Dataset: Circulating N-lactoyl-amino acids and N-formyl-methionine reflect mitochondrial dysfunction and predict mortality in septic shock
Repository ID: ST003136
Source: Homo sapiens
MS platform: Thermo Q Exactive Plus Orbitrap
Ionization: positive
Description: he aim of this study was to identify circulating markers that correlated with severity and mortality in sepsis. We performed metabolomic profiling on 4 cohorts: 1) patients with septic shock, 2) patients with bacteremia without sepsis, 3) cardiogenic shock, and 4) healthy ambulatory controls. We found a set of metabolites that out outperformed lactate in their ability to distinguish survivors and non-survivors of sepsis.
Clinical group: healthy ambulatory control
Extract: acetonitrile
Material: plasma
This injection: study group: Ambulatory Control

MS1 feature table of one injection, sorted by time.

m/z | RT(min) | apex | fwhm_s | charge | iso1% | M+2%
341.031 | 6.00 | 6.9e5 | 6 | - | - | -
259.028 | 6.00 | 6.3e5 | 7 | - | - | -
133.061 | 6.00 | 6.3e5 | 7 | - | - | -
444.098 | 6.00 | 4.4e5 | 5 | - | - | -
587.000 | 6.00 | 4.0e5 | 5 | - | - | -
551.003 | 6.00 | 2.7e5 | 6 | - | - | -
377.946 | 6.00 | 2.7e5 | 10 | - | - | -
446.995 | 6.00 | 2.0e5 | 6 | - | - | -
266.923 | 6.00 | 1.9e5 | 5 | - | - | -
281.009 | 6.00 | 1.4e5 | 7 | - | - | -
168.100 | 6.02 | 9.4e5 | 5 | - | - | -
250.103 | 6.02 | 8.4e5 | 5 | - | - | -
645.434 | 6.02 | 4.3e5 | 22 | - | - | -
541.951 | 6.02 | 3.4e5 | 18 | - | - | -
169.980 | 6.02 | 2.4e5 | 21 | - | - | -
447.034 | 6.04 | 7.1e5 | 5 | - | - | -
104.999 | 6.04 | 5.9e5 | 33 | - | - | -
459.921 | 6.04 | 2.6e5 | 11 | - | - | -
973.448 | 6.04 | 2.4e5 | 9 | - | - | -
873.901 | 6.06 | 6.1e5 | 17 | - | - | -
885.880 | 6.06 | 3.0e5 | 10 | - | - | -
128.904 | 6.06 | 2.9e5 | 34 | - | - | -
114.066 | 6.06 | 2.2e5 | 13 | - | - | -
856.859 | 6.06 | 2.0e5 | 6 | - | - | -
692.854 | 6.06 | 1.7e5 | 8 | - | - | -
253.999 | 6.08 | 9.5e5 | 6 | - | - | -
104.985 | 6.08 | 6.7e5 | 11 | - | - | -
460.015 | 6.08 | 6.7e5 | 5 | - | - | -
460.924 | 6.08 | 5.8e5 | 15 | - | - | -
545.889 | 6.08 | 5.7e5 | 11 | - | - | -
542.927 | 6.08 | 4.7e5 | 18 | - | - | -
542.019 | 6.08 | 4.5e5 | 5 | - | - | -
780.420 | 6.08 | 3.0e5 | 18 | - | - | -
534.411 | 6.08 | 2.6e5 | 18 | - | - | -
598.871 | 6.08 | 2.3e5 | 7 | - | - | -
128.962 | 6.08 | 2.2e5 | 22 | - | - | -
378.012 | 6.10 | 9.7e5 | 6 | - | - | -
159.076 | 6.10 | 9.6e5 | 5 | - | - | -
294.938 | 6.10 | 6.4e5 | 25 | - | - | -
548.079 | 6.10 | 6.4e5 | 5 | - | - | -
466.076 | 6.10 | 6.2e5 | 7 | - | - | -
630.082 | 6.10 | 6.0e5 | 5 | - | - | -
319.970 | 6.10 | 4.8e5 | 5 | - | - | -
401.973 | 6.10 | 4.3e5 | 5 | - | - | -
340.882 | 6.10 | 3.0e5 | 6 | - | - | -
187.013 | 6.10 | 2.9e5 | 28 | - | - | -
199.991 | 6.10 | 2.7e5 | 17 | - | - | -
186.976 | 6.10 | 2.1e5 | 11 | - | - | -
104.408 | 6.10 | 2.0e5 | 14 | - | - | -
128.964 | 6.10 | 1.9e5 | 6 | - | - | -
462.904 | 6.10 | 1.8e5 | 8 | - | - | -
504.888 | 6.12 | 7.4e5 | 9 | - | - | -
105.028 | 6.12 | 7.2e5 | 11 | - | - | -
709.895 | 6.12 | 6.7e5 | 10 | - | - | -
269.144 | 6.12 | 4.9e5 | 11 | - | - | -
520.945 | 6.12 | 3.8e5 | 21 | - | - | -
318.900 | 6.12 | 3.7e5 | 13 | - | - | -
844.882 | 6.12 | 3.5e5 | 17 | - | - | -
482.906 | 6.12 | 2.9e5 | 13 | - | - | -
915.403 | 6.12 | 2.8e5 | 13 | - | - | -
428.124 | 6.12 | 2.7e5 | 5 | - | - | -
296.918 | 6.12 | 2.6e5 | 9 | - | - | -
926.884 | 6.12 | 2.5e5 | 11 | - | - | -
308.990 | 6.12 | 2.5e5 | 20 | - | - | -
105.042 | 6.12 | 2.2e5 | 17 | - | - | -
493.409 | 6.12 | 2.1e5 | 13 | - | - | -
272.957 | 6.12 | 1.9e5 | 9 | - | - | -
697.915 | 6.14 | 1.0e6 | 20 | - | - | -
586.891 | 6.14 | 1.0e6 | 11 | - | - | -
533.909 | 6.14 | 9.8e5 | 20 | - | - | -
551.451 | 6.14 | 9.4e5 | 18 | - | - | -
615.912 | 6.14 | 9.1e5 | 18 | - | - | -
674.456 | 6.14 | 9.0e5 | 20 | - | - | -
510.449 | 6.14 | 8.6e5 | 31 | - | - | -
228.992 | 6.14 | 7.8e5 | 34 | - | - | -
520.919 | 6.14 | 7.4e5 | 18 | - | - | -
902.922 | 6.14 | 6.3e5 | 20 | - | - | -
686.436 | 6.14 | 5.9e5 | 18 | - | - | -
914.903 | 6.14 | 5.7e5 | 18 | - | - | -
522.430 | 6.14 | 5.6e5 | 9 | - | - | -
481.429 | 6.14 | 5.3e5 | 14 | - | - | -
984.926 | 6.14 | 5.3e5 | 16 | - | - | -
564.909 | 6.14 | 5.0e5 | 20 | - | - | -
955.904 | 6.14 | 4.6e5 | 18 | - | - | -
684.925 | 6.14 | 4.3e5 | 18 | - | - | -
680.874 | 6.14 | 4.1e5 | 11 | - | - | -
706.933 | 6.14 | 3.7e5 | 18 | - | - | -
212.972 | 6.14 | 3.5e5 | 10 | - | - | -
498.956 | 6.14 | 3.2e5 | 8 | - | - | -
824.969 | 6.14 | 3.2e5 | 28 | - | - | -
278.944 | 6.14 | 3.2e5 | 28 | - | - | -
469.935 | 6.14 | 3.1e5 | 14 | - | - | -
762.879 | 6.14 | 2.8e5 | 6 | - | - | -
996.906 | 6.14 | 2.5e5 | 15 | - | - | -
938.864 | 6.14 | 2.3e5 | 10 | - | - | -
648.890 | 6.14 | 2.2e5 | 10 | - | - | -
71.658 | 6.14 | 2.0e5 | 20 | - | - | -
779.918 | 6.16 | 9.8e5 | 18 | - | - | -
351.024 | 6.16 | 8.9e5 | 34 | - | - | -
820.920 | 6.16 | 8.3e5 | 18 | 2 | 52 | -
861.922 | 6.16 | 8.2e5 | 18 | - | - | -
785.479 | 6.16 | 7.9e5 | 9 | - | - | -
756.458 | 6.16 | 7.9e5 | 10 | - | - | -
602.922 | 6.16 | 7.0e5 | 21 | - | - | -
728.915 | 6.16 | 6.7e5 | 20 | - | - | -
646.912 | 6.16 | 6.5e5 | 16 | - | - | -
105.004 | 6.16 | 6.3e5 | 17 | - | - | -
604.433 | 6.16 | 6.1e5 | 13 | - | - | -
809.440 | 6.16 | 6.0e5 | 11 | 2 | 105 | -
742.967 | 6.16 | 5.9e5 | 18 | - | - | -
662.975 | 6.16 | 5.8e5 | 8 | - | - | -
580.973 | 6.16 | 5.5e5 | 11 | - | - | -
879.462 | 6.16 | 5.0e5 | 8 | 2 | 62 | -
973.447 | 6.16 | 4.9e5 | 7 | 2 | 74 | -
810.916 | 6.16 | 4.2e5 | 20 | - | - | -
434.984 | 6.16 | 3.7e5 | 13 | - | - | -
862.422 | 6.16 | 3.6e5 | 13 | - | - | -
944.424 | 6.16 | 3.5e5 | 13 | - | - | -
178.009 | 6.16 | 3.3e5 | 18 | - | - | -
870.938 | 6.16 | 2.7e5 | 13 | - | - | -
575.413 | 6.16 | 2.3e5 | 17 | - | - | -
751.898 | 6.16 | 1.9e5 | 9 | - | - | -
896.002 | 6.18 | 7.9e5 | 8 | - | - | -
187.007 | 6.18 | 7.2e5 | 10 | - | - | -
439.925 | 6.18 | 5.4e5 | 17 | - | - | -
727.437 | 6.18 | 5.3e5 | 21 | - | - | -
269.049 | 6.18 | 5.0e5 | 20 | - | - | -
891.442 | 6.18 | 4.1e5 | 8 | 2 | 121 | -
187.024 | 6.18 | 3.4e5 | 31 | - | - | -
937.504 | 6.18 | 3.3e5 | 7 | - | - | -
985.428 | 6.18 | 2.2e5 | 6 | - | - | -
360.946 | 6.18 | 2.1e5 | 13 | - | - | -
606.955 | 6.18 | 1.7e5 | 10 | - | - | -
592.452 | 6.20 | 9.0e5 | 20 | 2 | 56 | -
855.000 | 6.20 | 9.0e5 | 7 | 2 | 59 | -
931.943 | 6.20 | 8.3e5 | 29 | - | - | -
797.459 | 6.20 | 8.1e5 | 9 | - | - | -
838.462 | 6.20 | 6.2e5 | 10 | - | - | -
104.981 | 6.20 | 6.0e5 | 9 | - | - | -
469.448 | 6.20 | 5.9e5 | 21 | 2 | 31 | -
563.431 | 6.20 | 5.6e5 | 17 | - | - | -
850.441 | 6.20 | 5.3e5 | 18 | - | - | -
427.945 | 6.20 | 4.8e5 | 14 | - | - | -
268.951 | 6.20 | 4.8e5 | 8 | - | - | -
868.957 | 6.20 | 4.6e5 | 9 | - | - | -
269.149 | 6.20 | 4.3e5 | 6 | - | - | -
896.503 | 6.20 | 4.2e5 | 6 | - | - | -
950.961 | 6.20 | 4.2e5 | 26 | - | - | -
961.467 | 6.20 | 3.9e5 | 9 | 2 | 77 | -
251.983 | 6.20 | 3.9e5 | 32 | - | - | -
255.986 | 6.20 | 3.3e5 | 20 | - | - | -
186.968 | 6.20 | 3.1e5 | 8 | - | - | -
436.012 | 6.20 | 3.0e5 | 9 | - | - | -
884.522 | 6.20 | 2.7e5 | 6 | - | - | -
698.417 | 6.20 | 2.6e5 | 10 | - | - | -
598.990 | 6.20 | 2.4e5 | 8 | - | - | -
517.935 | 6.20 | 2.3e5 | 10 | - | - | -
93.667 | 6.20 | 2.1e5 | 6 | - | - | -
123.003 | 6.20 | 1.7e5 | 12 | - | - | -
135.003 | 6.20 | 1.5e5 | 6 | - | - | -
744.478 | 6.22 | 1.0e6 | 10 | 2 | 48 | -
432.974 | 6.22 | 7.3e5 | 13 | - | - | -
645.936 | 6.22 | 5.9e5 | 20 | - | - | -
679.515 | 6.22 | 5.9e5 | 7 | - | - | -
989.984 | 6.22 | 5.7e5 | 6 | - | - | -
84.556 | 6.22 | 4.2e5 | 7 | - | - | -
786.984 | 6.22 | 2.7e5 | 11 | - | - | -
457.467 | 6.22 | 2.6e5 | 14 | - | - | -
978.505 | 6.22 | 2.1e5 | 7 | - | - | -
715.457 | 6.23 | 9.9e5 | 11 | 2 | 50 | -
638.011 | 6.23 | 8.5e5 | 8 | - | - | -
960.965 | 6.23 | 8.4e5 | 10 | 1 | 36 | -
786.954 | 6.23 | 8.3e5 | 18 | - | - | -
75.444 | 6.23 | 8.1e5 | 9 | - | - | -
943.925 | 6.23 | 7.8e5 | 14 | - | - | -
949.484 | 6.23 | 6.6e5 | 5 | 2 | 113 | -
884.021 | 6.23 | 6.5e5 | 8 | - | - | -
269.022 | 6.23 | 6.3e5 | 33 | - | - | -
867.482 | 6.23 | 6.2e5 | 10 | - | - | -
268.850 | 6.23 | 6.2e5 | 25 | - | - | -
937.002 | 6.23 | 6.1e5 | 8 | - | - | -
761.517 | 6.23 | 6.0e5 | 3 | - | - | -
920.465 | 6.23 | 5.7e5 | 6 | - | - | -
814.500 | 6.23 | 5.4e5 | 7 | - | - | -
78.107 | 6.23 | 5.2e5 | 9 | - | - | -
908.483 | 6.23 | 5.0e5 | 7 | - | - | -
432.980 | 6.23 | 4.5e5 | 8 | - | - | -
186.910 | 6.23 | 3.9e5 | 6 | - | - | -
802.519 | 6.23 | 3.6e5 | 7 | - | - | -
932.445 | 6.23 | 3.5e5 | 10 | - | - | -
534.975 | 6.23 | 3.0e5 | 7 | - | - | -
459.948 | 6.23 | 3.0e5 | 17 | - | - | -
694.986 | 6.23 | 2.7e5 | 7 | - | - | -
510.952 | 6.23 | 2.6e5 | 18 | - | - | -
266.609 | 6.23 | 2.2e5 | 13 | - | - | -
204.968 | 6.23 | 1.8e5 | 8 | - | - | -
80.769 | 6.23 | 1.7e5 | 13 | - | - | -
104.957 | 6.25 | 6.2e5 | 13 | - | - | -
510.937 | 6.25 | 2.9e5 | 14 | - | - | -
504.888 | 6.27 | 9.4e5 | 3 | - | - | -
422.885 | 6.27 | 8.3e5 | 3 | - | - | -
356.913 | 6.27 | 7.1e5 | 5 | - | - | -
624.930 | 6.27 | 5.9e5 | 21 | - | - | -
378.921 | 6.27 | 4.5e5 | 21 | - | - | -
400.903 | 6.27 | 4.2e5 | 5 | - | - | -
106.972 | 6.27 | 3.1e5 | 36 | - | - | -
146.926 | 6.27 | 1.4e5 | 9 | - | - | -
545.019 | 6.29 | 6.8e5 | 3 | - | - | -
296.918 | 6.29 | 6.6e5 | 3 | - | - | -
503.009 | 6.29 | 6.4e5 | 3 | - | - | -
140.068 | 6.29 | 6.1e5 | 5 | - | - | -
244.079 | 6.29 | 5.5e5 | 3 | - | - | -
585.011 | 6.29 | 2.8e5 | 5 | - | - | -
370.999 | 6.29 | 2.6e5 | 7 | - | - | -
402.882 | 6.29 | 2.1e5 | 5 | - | - | -
392.981 | 6.29 | 1.6e5 | 5 | - | - | -
717.054 | 6.31 | 9.8e5 | 5 | 1 | 50 | 37
155.043 | 6.31 | 6.2e5 | 6 | - | - | -
739.036 | 6.31 | 5.7e5 | 5 | 1 | 50 | 38
396.987 | 6.31 | 1.6e5 | 6 | - | - | -
156.070 | 6.31 | 1.5e5 | 6 | - | - | -
231.066 | 6.31 | 1.3e5 | 5 | - | - | -
331.111 | 6.31 | 1.2e5 | 5 | - | - | -
288.119 | 6.31 | 9.4e4 | 7 | - | - | -
247.004 | 6.31 | 7.2e4 | 6 | - | - | -
350.021 | 6.31 | 7.2e4 | 5 | - | - | -
271.078 | 6.31 | 6.8e4 | 5 | - | - | -
159.076 | 6.33 | 9.7e5 | 6 | - | - | -
148.060 | 6.33 | 8.1e5 | 6 | - | - | -
84.044 | 6.33 | 7.8e5 | 21 | - | - | -
353.023 | 6.33 | 4.7e5 | 5 | - | - | -
375.005 | 6.33 | 4.1e5 | 5 | - | - | -
317.085 | 6.33 | 4.1e5 | 4 | - | - | -
285.069 | 6.33 | 4.1e5 | 5 | - | - | -
159.113 | 6.33 | 3.5e5 | 6 | - | - | -
217.082 | 6.33 | 3.5e5 | 7 | - | - | -
189.087 | 6.33 | 3.4e5 | 4 | - | - | -
165.051 | 6.33 | 3.2e5 | 9 | - | - | -
148.080 | 6.33 | 3.0e5 | 17 | - | - | -
346.009 | 6.33 | 2.8e5 | 7 | - | - | -
120.066 | 6.33 | 2.2e5 | 5 | - | - | -
109.060 | 6.33 | 2.1e5 | 17 | - | - | -
162.076 | 6.33 | 1.9e5 | 21 | - | - | -
199.069 | 6.33 | 1.9e5 | 5 | - | - | -
78.765 | 6.33 | 1.8e5 | 5 | - | - | -
227.064 | 6.33 | 1.7e5 | 4 | - | - | -
133.061 | 6.33 | 1.7e5 | 6 | - | - | -
318.129 | 6.33 | 1.7e5 | 7 | - | - | -
263.087 | 6.33 | 1.6e5 | 6 | - | - | -
271.090 | 6.33 | 1.5e5 | 4 | - | - | -
214.032 | 6.33 | 1.4e5 | 5 | - | - | -
391.284 | 6.33 | 1.4e5 | 21 | - | - | -
260.074 | 6.33 | 1.4e5 | 4 | - | - | -
197.053 | 6.33 | 1.4e5 | 5 | - | - | -
263.056 | 6.33 | 1.3e5 | 6 | - | - | -
261.077 | 6.33 | 1.3e5 | 6 | - | - | -
229.050 | 6.33 | 1.2e5 | 5 | - | - | -
90.055 | 6.33 | 1.2e5 | 20 | - | - | -
823.018 | 6.33 | 1.2e5 | 6 | - | - | -
217.155 | 6.33 | 1.2e5 | 6 | - | - | -
289.072 | 6.33 | 1.1e5 | 9 | - | - | -
259.061 | 6.33 | 9.6e4 | 8 | - | - | -
171.076 | 6.33 | 8.5e4 | 16 | - | - | -
144.066 | 6.33 | 8.1e4 | 4 | - | - | -
124.024 | 6.33 | 7.4e4 | 5 | - | - | -
287.092 | 6.33 | 6.5e4 | 7 | - | - | -
192.050 | 6.33 | 6.3e4 | 20 | - | - | -
119.086 | 6.33 | 6.0e4 | 20 | - | - | -
76.039 | 6.33 | 5.0e4 | 18 | - | - | -
187.071 | 6.35 | 2.4e5 | 6 | - | - | -
258.110 | 6.35 | 1.3e5 | 10 | - | - | -
324.150 | 6.35 | 1.2e5 | 10 | - | - | -
113.071 | 6.35 | 8.8e4 | 21 | - | - | -
330.098 | 6.35 | 7.8e4 | 6 | - | - | -
375.139 | 6.35 | 6.9e4 | 8 | - | - | -
129.066 | 6.37 | 3.1e5 | 18 | - | - | -
157.074 | 6.37 | 2.9e5 | 19 | - | - | -
185.032 | 6.37 | 2.7e5 | 7 | - | - | -
214.059 | 6.37 | 2.0e5 | 7 | - | - | -
156.070 | 6.37 | 1.9e5 | 16 | - | - | -
93.045 | 6.37 | 9.6e4 | 18 | - | - | -
82.052 | 6.37 | 7.8e4 | 19 | - | - | -
572.235 | 6.37 | 5.6e4 | 10 | - | - | -
97.076 | 6.37 | 5.2e4 | 20 | - | - | -
202.069 | 6.37 | 3.8e4 | 11 | - | - | -
139.048 | 6.37 | 3.0e4 | 15 | - | - | -
249.108 | 6.39 | 7.7e5 | 16 | - | - | -
78.956 | 6.39 | 2.4e5 | 18 | - | - | -
95.060 | 6.39 | 1.7e5 | 19 | - | - | -
220.067 | 6.39 | 4.3e4 | 5 | - | - | -
161.129 | 6.39 | 4.2e4 | 17 | - | - | -
116.082 | 6.39 | 3.8e4 | 16 | - | - | -
156.948 | 6.39 | 3.6e4 | 7 | - | - | -
263.124 | 6.41 | 8.7e5 | 7 | 1 | 11 | -
274.910 | 6.41 | 7.6e5 | 10 | - | - | -
162.112 | 6.41 | 7.5e5 | 17 | 1 | 8 | -
318.900 | 6.41 | 3.1e5 | 10 | - | - | -
316.921 | 6.41 | 2.9e5 | 10 | - | - | -
296.918 | 6.41 | 2.4e5 | 10 | - | - | -
205.082 | 6.41 | 2.1e5 | 6 | - | - | -
446.846 | 6.41 | 1.0e5 | 7 | - | - | -
422.885 | 6.41 | 9.9e4 | 9 | - | - | -
184.920 | 6.41 | 9.0e4 | 9 | - | - | -
380.900 | 6.41 | 8.9e4 | 9 | - | - | -
424.864 | 6.41 | 8.7e4 | 7 | - | - | -
280.092 | 6.41 | 7.9e4 | 9 | - | - | -
486.865 | 6.41 | 7.0e4 | 9 | - | - | -
464.883 | 6.41 | 6.6e4 | 9 | - | - | -
570.847 | 6.41 | 5.8e4 | 6 | - | - | -
632.847 | 6.41 | 5.4e4 | 6 | - | - | -
252.928 | 6.41 | 5.4e4 | 7 | - | - | -
526.883 | 6.41 | 5.0e4 | 7 | - | - | -
592.829 | 6.41 | 4.6e4 | 6 | - | - | -
552.810 | 6.41 | 4.3e4 | 5 | - | - | -
199.991 | 6.41 | 4.2e4 | 7 | - | - | -
508.847 | 6.41 | 4.0e4 | 6 | - | - | -
524.224 | 6.41 | 3.9e4 | 7 | - | - | -
438.916 | 6.41 | 3.6e4 | 6 | - | - | -
528.849 | 6.41 | 3.5e4 | 6 | - | - | -
334.874 | 6.41 | 3.2e4 | 7 | - | - | -
194.079 | 6.41 | 2.9e4 | 6 | - | - | -
257.074 | 6.43 | 9.6e5 | 6 | 1 | 9 | -
147.113 | 6.43 | 7.6e5 | 23 | 1 | 8 | -
279.056 | 6.43 | 3.8e5 | 6 | - | - | -
257.062 | 6.43 | 2.8e5 | 7 | - | - | -
392.116 | 6.43 | 2.6e5 | 11 | - | - | -
359.124 | 6.43 | 2.2e5 | 17 | - | - | -
301.038 | 6.43 | 2.1e5 | 5 | - | - | -
111.055 | 6.43 | 1.9e5 | 30 | - | - | -
279.044 | 6.43 | 1.4e5 | 6 | - | - | -
153.159 | 6.43 | 1.2e5 | 15 | - | - | -
250.892 | 6.43 | 1.2e5 | 13 | - | - | -
323.020 | 6.43 | 1.2e5 | 5 | - | - | -
380.875 | 6.43 | 1.1e5 | 9 | - | - | -
135.096 | 6.43 | 1.1e5 | 17 | - | - | -
288.004 | 6.43 | 1.1e5 | 10 | - | - | -
256.300 | 6.43 | 1.1e5 | 22 | - | - | -
430.162 | 6.43 | 1.0e5 | 17 | - | - | -
386.124 | 6.43 | 7.3e4 | 16 | - | - | -
291.012 | 6.43 | 7.2e4 | 11 | - | - | -
329.031 | 6.43 | 6.9e4 | 9 | - | - | -
309.986 | 6.43 | 5.7e4 | 5 | - | - | -
301.026 | 6.43 | 5.6e4 | 6 | - | - | -
290.884 | 6.43 | 4.7e4 | 11 | - | - | -
145.134 | 6.43 | 4.6e4 | 10 | - | - | -
400.903 | 6.43 | 4.1e4 | 7 | - | - | -
229.130 | 6.43 | 4.0e4 | 12 | - | - | -
236.090 | 6.43 | 3.7e4 | 9 | - | - | -
457.161 | 6.43 | 3.6e4 | 12 | - | - | -
327.008 | 6.43 | 3.5e4 | 12 | - | - | -
127.087 | 6.43 | 3.4e4 | 15 | - | - | -
332.894 | 6.43 | 3.2e4 | 6 | - | - | -
446.136 | 6.43 | 3.1e4 | 12 | - | - | -
530.828 | 6.43 | 2.8e4 | 6 | - | - | -
371.187 | 6.45 | 2.3e5 | 10 | - | - | -
337.153 | 6.45 | 1.5e5 | 10 | - | - | -
395.117 | 6.45 | 1.5e5 | 11 | - | - | -
399.128 | 6.45 | 1.4e5 | 10 | - | - | -
191.066 | 6.45 | 6.4e4 | 7 | - | - | -
89.042 | 6.45 | 6.1e4 | 11 | - | - | -
96.044 | 6.45 | 4.9e4 | 16 | - | - | -
151.070 | 6.45 | 4.8e4 | 10 | - | - | -
93.022 | 6.45 | 4.6e4 | 17 | - | - | -
185.140 | 6.45 | 3.9e4 | 5 | - | - | -
196.031 | 6.45 | 3.0e4 | 9 | - | - | -
253.090 | 6.45 | 3.0e4 | 6 | - | - | -
315.118 | 6.45 | 2.8e4 | 6 | - | - | -
374.195 | 6.47 | 3.6e4 | 7 | - | - | -
145.097 | 6.49 | 5.1e5 | 6 | - | - | -
368.002 | 6.49 | 1.7e5 | 6 | - | - | -
216.134 | 6.49 | 1.0e5 | 5 | - | - | -
175.119 | 6.49 | 6.2e4 | 15 | - | - | -
501.199 | 6.49 | 5.5e4 | 17 | - | - | -
363.998 | 6.49 | 5.4e4 | 6 | - | - | -
144.102 | 6.49 | 3.3e4 | 15 | - | - | -
346.020 | 6.51 | 5.0e5 | 7 | 1 | 8 | -
375.187 | 6.51 | 1.6e5 | 7 | 1 | 17 | -
365.203 | 6.51 | 1.5e5 | 6 | - | - | -
371.223 | 6.51 | 1.1e5 | 6 | - | - | -
342.016 | 6.51 | 1.0e5 | 5 | - | - | -
100.076 | 6.51 | 9.4e4 | 21 | - | - | -
224.095 | 6.51 | 5.8e4 | 20 | - | - | -
156.087 | 6.51 | 4.8e4 | 16 | - | - | -
281.048 | 6.51 | 4.0e4 | 14 | - | - | -
204.123 | 6.51 | 3.4e4 | 14 | - | - | -
141.066 | 6.51 | 3.2e4 | 12 | - | - | -
261.088 | 6.51 | 3.1e4 | 15 | - | - | -
139.050 | 6.51 | 3.0e4 | 8 | - | - | -
122.081 | 6.53 | 7.8e5 | 18 | - | - | -
204.913 | 6.53 | 4.1e5 | 8 | - | - | -
320.035 | 6.53 | 4.1e5 | 6 | 1 | 8 | 9
88.076 | 6.53 | 3.8e5 | 22 | - | - | -
298.101 | 6.53 | 3.0e5 | 6 | - | - | -
246.924 | 6.53 | 2.9e5 | 8 | - | - | -
124.087 | 6.53 | 2.8e5 | 22 | - | - | -
93.065 | 6.53 | 2.4e5 | 24 | - | - | -
132.077 | 6.53 | 2.2e5 | 21 | - | - | -
270.885 | 6.53 | 2.0e5 | 8 | - | - | -
102.091 | 6.53 | 2.0e5 | 38 | - | - | -
435.017 | 6.53 | 1.8e5 | 5 | - | - | -
